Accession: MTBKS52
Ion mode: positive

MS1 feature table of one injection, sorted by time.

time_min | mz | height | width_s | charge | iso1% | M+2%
13.77 | 537.184 | 1.4e1 | 4 | - | - | -
13.77 | 526.440 | 1.1e1 | 4 | - | - | -
13.78 | 452.388 | 1.9e1 | 3 | - | - | -
13.78 | 284.919 | 1.6e1 | 9 | - | - | -
13.78 | 256.918 | 1.5e1 | 4 | - | - | -
13.78 | 117.961 | 1.4e1 | 7 | - | - | -
13.79 | 101.077 | 2.6e1 | 5 | - | - | -
13.79 | 408.377 | 2.0e1 | 3 | - | - | -
13.79 | 438.392 | 1.7e1 | 5 | - | - | -
13.79 | 545.398 | 1.1e1 | 5 | - | - | -
13.81 | 286.909 | 1.2e1 | 5 | - | - | -
13.82 | 113.968 | 1.8e1 | 5 | - | - | -
13.82 | 435.259 | 1.6e1 | 5 | - | - | -
13.82 | 363.320 | 1.1e1 | 4 | - | - | -
13.82 | 493.168 | 9.1e0 | 4 | - | - | -
13.83 | 142.995 | 1.6e1 | 9 | - | - | -
13.84 | 364.345 | 1.1e1 | 9 | - | - | -
13.85 | 112.518 | 2.7e1 | 5 | - | - | -
13.86 | 165.988 | 1.6e1 | 4 | - | - | -
13.86 | 418.255 | 1.3e1 | 5 | - | - | -
13.86 | 140.961 | 9.1e0 | 2 | - | - | -
13.87 | 491.183 | 2.7e1 | 4 | - | - | -
13.87 | 115.969 | 2.7e1 | 22 | - | - | -
13.87 | 408.373 | 1.6e1 | 4 | - | - | -
13.87 | 751.520 | 9.1e0 | 4 | - | - | -
13.88 | 452.402 | 1.5e1 | 4 | - | - | -
13.88 | 614.485 | 1.1e1 | 6 | - | - | -
13.89 | 570.462 | 1.6e1 | 4 | - | - | -
13.89 | 143.000 | 1.5e1 | 5 | - | - | -
13.89 | 457.246 | 1.4e1 | 4 | - | - | -
13.89 | 101.014 | 1.3e1 | 8 | - | - | -
13.89 | 241.889 | 2.7e1 | 8 | - | - | -
13.89 | 394.368 | 1.1e1 | 4 | - | - | -
13.91 | 417.252 | 5.2e1 | 9 | - | - | -
13.91 | 112.522 | 3.0e1 | 11 | - | - | -
13.91 | 156.996 | 9.1e0 | 4 | - | - | -
13.91 | 707.512 | 9.1e0 | 5 | - | - | -
13.92 | 143.963 | 5.8e1 | 5 | - | - | -
13.92 | 144.991 | 1.4e1 | 4 | - | - | -
13.93 | 110.022 | 1.9e1 | 16 | - | - | -
13.94 | 140.998 | 3.9e1 | 16 | - | - | -
13.94 | 145.960 | 2.6e1 | 12 | - | - | -
13.94 | 113.965 | 1.3e1 | 3 | - | - | -
13.94 | 337.280 | 3.6e1 | 4 | - | - | -
13.94 | 186.985 | 2.5e1 | 6 | - | - | -
13.94 | 101.071 | 1.7e1 | 5 | - | - | -
13.95 | 613.221 | 1.8e1 | 7 | - | - | -
13.95 | 313.910 | 1.2e1 | 5 | - | - | -
13.96 | 100.014 | 1.8e1 | 25 | - | - | -
13.96 | 685.121 | 1.7e1 | 7 | - | - | -
13.97 | 113.968 | 1.2e1 | 12 | - | - | -
14.00 | 467.261 | 3.1e1 | 6 | - | - | -
14.00 | 113.017 | 2.8e1 | 8 | - | - | -
14.00 | 263.240 | 1.8e1 | 4 | - | - | -
14.00 | 658.518 | 1.6e1 | 4 | - | - | -
14.01 | 312.270 | 4.4e1 | 3 | - | - | -
14.01 | 284.922 | 1.9e1 | 10 | - | - | -
14.01 | 491.179 | 1.0e1 | 5 | - | - | -
14.01 | 918.551 | 9.9e0 | 8 | - | - | -
14.02 | 184.989 | 5.4e1 | 12 | - | - | -
14.02 | 542.188 | 2.2e1 | 4 | - | - | -
14.03 | 639.139 | 3.1e1 | 3 | - | - | -
14.03 | 101.510 | 1.0e1 | 5 | - | - | -
14.04 | 271.603 | 2.7e1 | 6 | - | - | -
14.04 | 685.134 | 1.8e1 | 5 | - | - | -
14.05 | 1023.442 | 2.5e1 | 4 | - | - | -
14.05 | 542.206 | 2.1e1 | 3 | - | - | -
14.06 | 484.280 | 2.4e1 | 4 | - | - | -
14.07 | 540.202 | 5.8e1 | 6 | - | - | -
14.07 | 115.969 | 2.6e1 | 5 | - | - | -
14.07 | 117.968 | 1.2e1 | 6 | - | - | -
14.07 | 378.359 | 1.1e1 | 3 | - | - | -
14.08 | 272.095 | 1.5e1 | 4 | - | - | -
14.08 | 614.485 | 1.4e1 | 5 | - | - | -
14.08 | 540.454 | 1.3e1 | 5 | - | - | -
14.09 | 290.617 | 5.5e1 | 14 | - | - | -
14.09 | 511.235 | 3.9e1 | 21 | - | - | -
14.09 | 502.221 | 2.8e1 | 6 | - | - | -
14.09 | 223.996 | 2.2e1 | 5 | - | - | -
14.09 | 512.229 | 2.1e1 | 4 | - | - | -
14.10 | 966.542 | 4.6e1 | 20 | - | - | -
14.10 | 1021.447 | 4.2e1 | 5 | 1 | 56 | -
14.10 | 987.519 | 2.8e1 | 6 | - | - | -
14.10 | 101.074 | 2.8e1 | 8 | - | - | -
14.10 | 949.515 | 1.0e1 | 5 | - | - | -
14.11 | 947.522 | 2.7e1 | 6 | - | - | -
14.11 | 687.130 | 1.3e1 | 7 | - | - | -
14.11 | 578.200 | 4.2e1 | 13 | - | - | -
14.11 | 353.333 | 2.3e1 | 6 | - | - | -
14.11 | 235.177 | 1.8e1 | 9 | - | - | -
14.11 | 165.996 | 1.5e1 | 8 | - | - | -
14.11 | 502.722 | 1.5e1 | 8 | - | - | -
14.12 | 182.969 | 4.1e1 | 14 | - | - | -
14.12 | 452.396 | 2.8e1 | 10 | - | - | -
14.12 | 540.686 | 1.3e1 | 5 | - | - | -
14.13 | 111.522 | 5.5e1 | 6 | - | - | -
14.13 | 639.130 | 3.1e1 | 5 | - | - | -
14.14 | 243.217 | 1.5e1 | 2 | - | - | -
14.14 | 469.119 | 1.3e1 | 4 | - | - | -
14.15 | 338.159 | 2.2e1 | 3 | - | - | -
14.16 | 302.984 | 3.1e1 | 13 | - | - | -
14.16 | 526.438 | 2.9e1 | 9 | - | - | -
14.16 | 115.966 | 1.6e1 | 5 | - | - | -
14.16 | 110.024 | 1.5e1 | 3 | - | - | -
14.16 | 137.970 | 9.1e0 | 8 | - | - | -
14.16 | 1023.454 | 2.8e1 | 2 | - | - | -
14.16 | 987.532 | 2.7e1 | 5 | - | - | -
14.16 | 781.341 | 1.4e1 | 5 | - | - | -
14.16 | 114.018 | 9.1e0 | 6 | - | - | -
14.17 | 312.270 | 6.0e1 | 23 | - | - | -
14.17 | 270.605 | 4.4e1 | 12 | - | - | -
14.17 | 271.605 | 2.3e1 | 4 | - | - | -
14.17 | 313.922 | 1.2e1 | 4 | - | - | -
14.17 | 814.407 | 1.2e1 | 4 | - | - | -
14.17 | 144.986 | 1.0e1 | 3 | - | - | -
14.17 | 165.994 | 1.0e1 | 7 | - | - | -
14.17 | 703.561 | 9.2e0 | 5 | - | - | -
14.19 | 537.198 | 3.8e1 | 18 | - | - | -
14.19 | 733.451 | 3.7e1 | 5 | - | - | -
14.19 | 1123.376 | 1.0e1 | 11 | - | - | -
14.20 | 733.466 | 3.6e1 | 6 | - | - | -
14.20 | 154.971 | 1.4e1 | 8 | - | - | -
14.21 | 512.224 | 2.9e1 | 7 | - | - | -
14.21 | 711.469 | 2.2e1 | 6 | - | - | -
14.21 | 536.195 | 2.0e1 | 5 | - | - | -
14.21 | 223.989 | 2.4e1 | 4 | - | - | -
14.21 | 538.192 | 1.8e1 | 2 | - | - | -
14.21 | 110.019 | 1.5e1 | 6 | - | - | -
14.21 | 686.129 | 1.2e1 | 8 | - | - | -
14.22 | 528.337 | 1.8e1 | 3 | - | - | -
14.22 | 969.574 | 1.2e1 | 4 | - | - | -
14.23 | 531.406 | 4.1e1 | 11 | - | - | -
14.23 | 272.099 | 1.8e1 | 5 | - | - | -
14.23 | 1024.460 | 1.5e1 | 5 | - | - | -
14.23 | 144.981 | 1.3e1 | 4 | - | - | -
14.24 | 756.541 | 1.7e1 | 8 | - | - | -
14.24 | 711.200 | 1.0e1 | 4 | - | - | -
14.24 | 522.506 | 9.1e0 | 5 | - | - | -
14.25 | 1021.460 | 4.4e1 | 20 | - | - | -
14.25 | 687.143 | 1.9e1 | 6 | - | - | -
14.25 | 948.516 | 1.4e1 | 6 | - | - | -
14.25 | 117.963 | 1.0e1 | 3 | - | - | -
14.26 | 291.617 | 2.8e1 | 8 | - | - | -
14.26 | 263.239 | 2.4e1 | 2 | - | - | -
14.26 | 145.962 | 2.1e1 | 13 | - | - | -
14.26 | 455.101 | 1.0e1 | 3 | - | - | -
14.27 | 1023.475 | 3.7e1 | 10 | - | - | -
14.27 | 512.241 | 3.4e1 | 8 | - | - | -
14.27 | 113.019 | 2.7e1 | 20 | - | - | -
14.27 | 502.236 | 2.6e1 | 8 | - | - | -
14.27 | 618.431 | 1.2e1 | 5 | - | - | -
14.27 | 599.414 | 2.2e1 | 5 | - | - | -
14.27 | 433.245 | 2.0e1 | 6 | - | - | -
14.28 | 687.129 | 2.4e1 | 7 | - | - | -
14.28 | 512.733 | 1.9e1 | 9 | - | - | -
14.28 | 634.421 | 1.7e1 | 6 | - | - | -
14.28 | 313.916 | 1.6e1 | 5 | - | - | -
14.28 | 582.223 | 1.3e1 | 5 | - | - | -
14.29 | 540.204 | 6.0e1 | 10 | - | - | -
14.29 | 968.557 | 2.1e1 | 4 | - | - | -
14.29 | 511.734 | 1.8e1 | 5 | - | - | -
14.29 | 616.392 | 1.3e1 | 4 | - | - | -
14.29 | 613.223 | 1.0e1 | 3 | - | - | -
14.29 | 113.967 | 1.0e1 | 3 | - | - | -
14.30 | 115.967 | 2.3e1 | 4 | - | - | -
14.30 | 1025.456 | 1.7e1 | 4 | - | - | -
14.30 | 988.514 | 1.2e1 | 6 | - | - | -
14.30 | 506.490 | 1.2e1 | 5 | - | - | -
14.31 | 143.965 | 4.3e1 | 11 | - | - | -
14.31 | 304.979 | 2.4e1 | 7 | - | - | -
14.31 | 141.963 | 2.3e1 | 6 | - | - | -
14.31 | 990.541 | 1.1e1 | 5 | - | - | -
14.31 | 355.290 | 1.0e1 | 6 | - | - | -
14.32 | 987.490 | 1.5e1 | 5 | - | - | -
14.32 | 528.313 | 9.1e0 | 3 | - | - | -
14.32 | 302.980 | 4.9e1 | 6 | - | - | -
14.32 | 110.022 | 1.7e1 | 5 | - | - | -
14.32 | 468.433 | 1.5e1 | 4 | - | - | -
14.32 | 144.988 | 1.3e1 | 4 | - | - | -
14.32 | 648.644 | 9.1e0 | 5 | - | - | -
14.33 | 290.614 | 5.2e1 | 9 | - | - | -
14.33 | 115.971 | 2.3e1 | 12 | - | - | -
14.33 | 137.964 | 1.1e1 | 6 | - | - | -
14.34 | 302.985 | 5.7e1 | 7 | - | - | -
14.34 | 543.212 | 3.4e1 | 4 | - | - | -
14.34 | 989.530 | 1.7e1 | 5 | - | - | -
14.35 | 141.001 | 3.4e1 | 12 | - | - | -
14.35 | 112.521 | 3.3e1 | 27 | - | - | -
14.35 | 291.622 | 3.1e1 | 4 | - | - | -
14.35 | 968.565 | 2.9e1 | 5 | - | - | -
14.35 | 512.232 | 2.9e1 | 5 | - | - | -
14.35 | 102.132 | 1.1e1 | 9 | - | - | -
14.36 | 536.199 | 2.1e1 | 7 | - | - | -
14.36 | 421.362 | 1.6e1 | 3 | - | - | -
14.36 | 438.398 | 1.1e1 | 4 | - | - | -
14.36 | 782.341 | 1.1e1 | 6 | - | - | -
14.37 | 504.466 | 1.0e1 | 6 | - | - | -
14.38 | 270.608 | 3.5e1 | 7 | - | - | -
14.38 | 245.890 | 2.2e1 | 9 | - | - | -
14.38 | 165.993 | 2.2e1 | 4 | - | - | -
14.39 | 543.201 | 3.9e1 | 11 | - | - | -
14.39 | 270.604 | 3.2e1 | 13 | - | - | -
14.39 | 269.104 | 1.9e1 | 4 | - | - | -
14.39 | 145.967 | 1.7e1 | 6 | - | - | -
14.39 | 492.444 | 1.2e1 | 3 | - | - | -
14.39 | 399.319 | 1.2e1 | 3 | - | - | -
14.40 | 512.244 | 2.7e1 | 5 | - | - | -
14.41 | 506.263 | 3.5e1 | 7 | - | - | -
14.41 | 186.981 | 2.9e1 | 4 | - | - | -
14.41 | 145.962 | 1.7e1 | 4 | - | - | -
14.41 | 284.918 | 1.7e1 | 4 | - | - | -
14.41 | 378.366 | 1.5e1 | 5 | - | - | -
14.41 | 443.343 | 1.4e1 | 4 | - | - | -
14.41 | 592.586 | 1.2e1 | 6 | - | - | -
14.41 | 545.215 | 1.1e1 | 5 | - | - | -
14.42 | 578.201 | 3.2e1 | 10 | - | - | -
14.42 | 543.214 | 3.2e1 | 4 | - | - | -
14.42 | 1025.474 | 2.3e1 | 7 | - | - | -
14.42 | 144.992 | 1.5e1 | 7 | - | - | -
14.42 | 300.989 | 1.0e1 | 4 | - | - | -
14.43 | 139.993 | 5.7e1 | 3 | - | - | -
14.43 | 101.075 | 2.7e1 | 10 | - | - | -
14.43 | 337.273 | 1.6e1 | 3 | - | - | -
14.43 | 433.250 | 1.6e1 | 9 | - | - | -
14.43 | 968.546 | 2.4e1 | 5 | - | - | -
14.43 | 113.967 | 1.0e1 | 6 | - | - | -
14.44 | 542.205 | 3.3e1 | 4 | - | - | -
14.44 | 291.616 | 3.2e1 | 5 | - | - | -
14.44 | 417.250 | 2.0e1 | 12 | - | - | -
14.45 | 223.998 | 2.6e1 | 8 | - | - | -
14.45 | 399.320 | 1.2e1 | 5 | - | - | -
14.46 | 966.539 | 3.0e1 | 5 | - | - | -
14.46 | 352.329 | 1.9e1 | 5 | - | - | -
14.46 | 1022.448 | 1.7e1 | 3 | - | - | -
14.47 | 580.210 | 2.1e1 | 5 | - | - | -
14.47 | 145.958 | 1.9e1 | 5 | - | - | -
14.47 | 100.013 | 1.3e1 | 4 | - | - | -
14.48 | 369.188 | 2.1e1 | 6 | - | - | -
14.48 | 538.196 | 1.4e1 | 4 | 3 | 90 | -
14.49 | 140.996 | 3.1e1 | 3 | - | - | -
14.49 | 223.991 | 2.1e1 | 3 | - | - | -
14.49 | 687.124 | 1.7e1 | 3 | - | - | -
14.49 | 102.133 | 1.1e1 | 3 | - | - | -
14.49 | 377.327 | 9.1e0 | 5 | - | - | -
14.49 | 302.985 | 5.4e1 | 5 | - | - | -
14.50 | 578.189 | 3.3e1 | 4 | - | - | -
14.50 | 570.464 | 1.2e1 | 6 | - | - | -
14.51 | 182.968 | 3.4e1 | 7 | - | - | -
14.51 | 101.510 | 1.9e1 | 10 | - | - | -
14.52 | 685.130 | 2.8e1 | 7 | - | - | -
14.52 | 545.192 | 9.1e0 | 5 | - | - | -
14.53 | 507.271 | 6.0e1 | 3 | - | - | -
14.53 | 965.552 | 5.4e1 | 7 | - | - | -
14.53 | 543.208 | 3.4e1 | 6 | - | - | -
14.54 | 486.303 | 1.9e1 | 4 | - | - | -
14.54 | 582.239 | 1.4e1 | 3 | - | - | -
14.54 | 141.986 | 3.9e1 | 3 | - | - | -
14.54 | 537.195 | 2.7e1 | 10 | - | - | -
14.54 | 632.635 | 1.0e1 | 5 | - | - | -
14.55 | 291.621 | 3.1e1 | 8 | - | - | -
14.55 | 606.618 | 1.2e1 | 6 | - | - | -
14.56 | 1023.458 | 3.6e1 | 10 | - | - | -
14.56 | 140.996 | 3.2e1 | 7 | - | - | -
14.56 | 165.990 | 1.6e1 | 7 | - | - | -
14.56 | 613.224 | 1.0e1 | 4 | - | - | -
14.57 | 966.543 | 3.1e1 | 6 | - | - | -
14.57 | 145.963 | 2.5e1 | 5 | - | - | -
14.58 | 988.499 | 1.3e1 | 4 | - | - | -
14.58 | 117.960 | 9.1e0 | 6 | - | - | -
14.59 | 480.468 | 1.4e1 | 6 | - | - | -
14.59 | 518.480 | 1.0e1 | 4 | - | - | -
14.59 | 660.652 | 9.0e0 | 6 | - | - | -
14.60 | 502.232 | 2.5e1 | 11 | - | - | -
14.60 | 512.729 | 1.4e1 | 3 | - | - | -
14.60 | 534.510 | 9.1e0 | 2 | - | - | -
14.60 | 965.540 | 5.5e1 | 6 | - | - | -
14.60 | 578.197 | 2.4e1 | 6 | - | - | -
14.60 | 245.891 | 2.0e1 | 5 | - | - | -
14.60 | 484.498 | 1.3e1 | 5 | - | - | -
14.61 | 503.230 | 1.6e1 | 7 | - | - | -
14.61 | 568.587 | 1.4e1 | 5 | - | - | -
14.62 | 223.994 | 3.0e1 | 8 | - | - | -
14.62 | 513.246 | 1.3e1 | 5 | - | - | -
14.64 | 271.104 | 5.0e1 | 3 | - | - | -
14.64 | 184.993 | 5.0e1 | 5 | - | - | -
14.64 | 687.132 | 2.2e1 | 9 | - | - | -
14.64 | 511.232 | 1.9e1 | 3 | - | - | -
14.64 | 550.535 | 1.5e1 | 7 | - | - | -
14.64 | 602.589 | 1.0e1 | 4 | - | - | -
14.65 | 506.266 | 4.3e1 | 7 | - | - | -
14.65 | 542.199 | 3.1e1 | 3 | - | - | -
14.65 | 337.273 | 2.5e1 | 5 | - | - | -
14.65 | 186.990 | 2.5e1 | 4 | - | - | -
14.65 | 724.364 | 1.5e1 | 5 | - | - | -
14.65 | 110.023 | 1.1e1 | 11 | - | - | -
14.65 | 483.280 | 6.0e1 | 10 | - | - | -
14.65 | 312.270 | 4.8e1 | 5 | - | - | -
14.65 | 368.631 | 1.8e1 | 4 | - | - | -
14.66 | 659.298 | 5.5e1 | 7 | 1 | 43 | -
14.66 | 485.296 | 5.2e1 | 6 | - | - | -
14.66 | 367.631 | 3.4e1 | 3 | - | - | -
14.66 | 312.266 | 3.2e1 | 7 | - | - | -
14.66 | 668.356 | 2.2e1 | 3 | - | - | -
14.66 | 640.128 | 2.1e1 | 7 | - | - | -
14.66 | 100.014 | 1.7e1 | 5 | - | - | -
14.66 | 496.487 | 1.4e1 | 6 | - | - | -
14.67 | 659.291 | 6.0e1 | 3 | 1 | 39 | -
14.67 | 967.569 | 4.2e1 | 6 | - | - | -
14.67 | 512.241 | 2.4e1 | 11 | - | - | -
14.67 | 989.541 | 1.7e1 | 5 | - | - | -
14.67 | 696.359 | 1.6e1 | 4 | - | - | -
14.67 | 731.439 | 1.5e1 | 4 | - | - | -
14.67 | 1102.584 | 1.0e1 | 4 | - | - | -
14.67 | 408.669 | 9.1e0 | 5 | - | - | -
14.68 | 578.207 | 2.2e1 | 5 | - | - | -
14.68 | 110.019 | 1.0e1 | 5 | - | - | -
14.69 | 480.461 | 1.9e1 | 7 | - | - | -
14.69 | 608.616 | 1.2e1 | 7 | - | - | -
14.70 | 662.670 | 9.1e0 | 8 | - | - | -
14.71 | 433.249 | 1.7e1 | 3 | - | - | -
14.71 | 101.512 | 1.5e1 | 4 | - | - | -
14.71 | 102.131 | 1.4e1 | 9 | - | - | -
14.72 | 605.588 | 1.2e1 | 7 | - | - | -
14.72 | 338.358 | 9.5e0 | 4 | - | - | -
14.73 | 682.138 | 9.1e0 | 4 | - | - | -
14.74 | 642.588 | 1.1e1 | 3 | - | - | -
14.74 | 493.452 | 9.1e0 | 3 | - | - | -
14.75 | 314.283 | 5.2e1 | 6 | - | - | -
14.75 | 1023.460 | 1.8e1 | 5 | - | - | -
14.75 | 538.542 | 1.6e1 | 6 | - | - | -
14.75 | 484.277 | 1.2e1 | 5 | - | - | -
14.75 | 355.359 | 1.2e1 | 4 | - | - | -
14.75 | 591.579 | 1.0e1 | 5 | - | - | -
14.76 | 115.969 | 1.9e1 | 9 | - | - | -
14.76 | 560.522 | 1.2e1 | 5 | - | - | -
14.76 | 967.551 | 2.4e1 | 5 | - | - | -
14.76 | 638.320 | 2.2e1 | 5 | - | - | -
14.76 | 604.582 | 2.2e1 | 5 | - | - | -
14.76 | 524.521 | 1.8e1 | 8 | - | - | -
14.76 | 239.240 | 1.0e1 | 3 | - | - | -
14.77 | 302.980 | 4.4e1 | 4 | - | - | -
14.77 | 485.303 | 4.1e1 | 3 | - | - | -
14.77 | 685.123 | 1.6e1 | 5 | - | - | -
14.77 | 574.546 | 1.0e1 | 5 | - | - | -
14.77 | 271.607 | 9.1e0 | 4 | - | - | -
14.78 | 354.339 | 3.2e1 | 2 | - | - | -
14.78 | 578.196 | 2.1e1 | 6 | - | - | -
14.78 | 614.522 | 1.3e1 | 3 | - | - | -
14.78 | 553.542 | 9.1e0 | 3 | - | - | -
14.79 | 113.016 | 2.9e1 | 5 | - | - | -
14.79 | 483.277 | 2.4e1 | 4 | - | - | -
14.79 | 506.482 | 1.6e1 | 4 | - | - | -
14.80 | 140.996 | 3.6e1 | 4 | - | - | -
14.80 | 101.074 | 3.1e1 | 23 | - | - | -
14.80 | 545.212 | 9.1e0 | 5 | - | - | -
14.81 | 338.356 | 1.3e1 | 5 | - | - | -
14.81 | 450.278 | 9.1e0 | 3 | - | - | -
14.81 | 182.191 | 9.1e0 | 8 | - | - | -
14.82 | 271.100 | 2.8e1 | 7 | - | - | -
14.82 | 165.993 | 1.5e1 | 8 | - | - | -
14.82 | 512.523 | 1.5e1 | 7 | - | - | -
14.82 | 636.660 | 1.3e1 | 10 | - | - | -
14.82 | 520.487 | 1.7e1 | 6 | - | - | -
14.82 | 453.793 | 1.1e1 | 3 | - | - | -
14.83 | 352.185 | 3.2e1 | 3 | - | - | -
14.83 | 646.616 | 1.3e1 | 4 | - | - | -
14.84 | 245.892 | 2.9e1 | 4 | - | - | -
14.84 | 291.620 | 1.8e1 | 10 | - | - | -
14.85 | 102.129 | 1.6e1 | 9 | - | - | -
14.85 | 256.929 | 1.0e1 | 4 | - | - | -
14.86 | 969.579 | 1.1e1 | 11 | - | - | -
14.87 | 449.264 | 3.5e1 | 5 | - | - | -
14.87 | 506.270 | 2.1e1 | 4 | - | - | -
14.87 | 532.496 | 2.4e1 | 3 | - | - | -
14.87 | 578.572 | 2.2e1 | 6 | - | - | -
14.87 | 580.590 | 2.1e1 | 8 | - | - | -
14.87 | 290.614 | 1.5e1 | 4 | - | - | -
14.87 | 117.964 | 1.1e1 | 4 | - | - | -
14.88 | 467.279 | 4.9e1 | 14 | - | - | -
14.88 | 641.139 | 2.0e1 | 5 | - | - | -
14.88 | 138.980 | 1.7e1 | 8 | - | - | -
14.88 | 156.999 | 1.3e1 | 4 | - | - | -
14.88 | 610.622 | 1.2e1 | 5 | - | - | -
14.88 | 102.508 | 1.0e1 | 6 | - | - | -
14.89 | 137.963 | 9.1e0 | 3 | - | - | -
14.89 | 661.639 | 9.1e0 | 4 | - | - | -
14.90 | 566.569 | 2.0e1 | 9 | - | - | -
14.90 | 684.154 | 1.1e1 | 4 | - | - | -
14.90 | 154.969 | 9.1e0 | 4 | - | - | -
14.91 | 144.994 | 2.3e1 | 7 | - | - | -
14.91 | 594.598 | 1.9e1 | 3 | - | - | -
14.91 | 509.484 | 1.3e1 | 3 | - | - | -
14.91 | 538.210 | 9.1e0 | 6 | - | - | -
14.92 | 165.991 | 1.9e1 | 6 | - | - | -
14.92 | 498.501 | 1.3e1 | 6 | - | - | -
14.92 | 547.522 | 9.1e0 | 4 | - | - | -
14.93 | 449.278 | 2.8e1 | 4 | - | - | -
14.93 | 508.503 | 2.7e1 | 8 | - | - | -
14.93 | 638.662 | 9.1e0 | 5 | - | - | -
14.93 | 140.997 | 5.5e1 | 8 | - | - | -
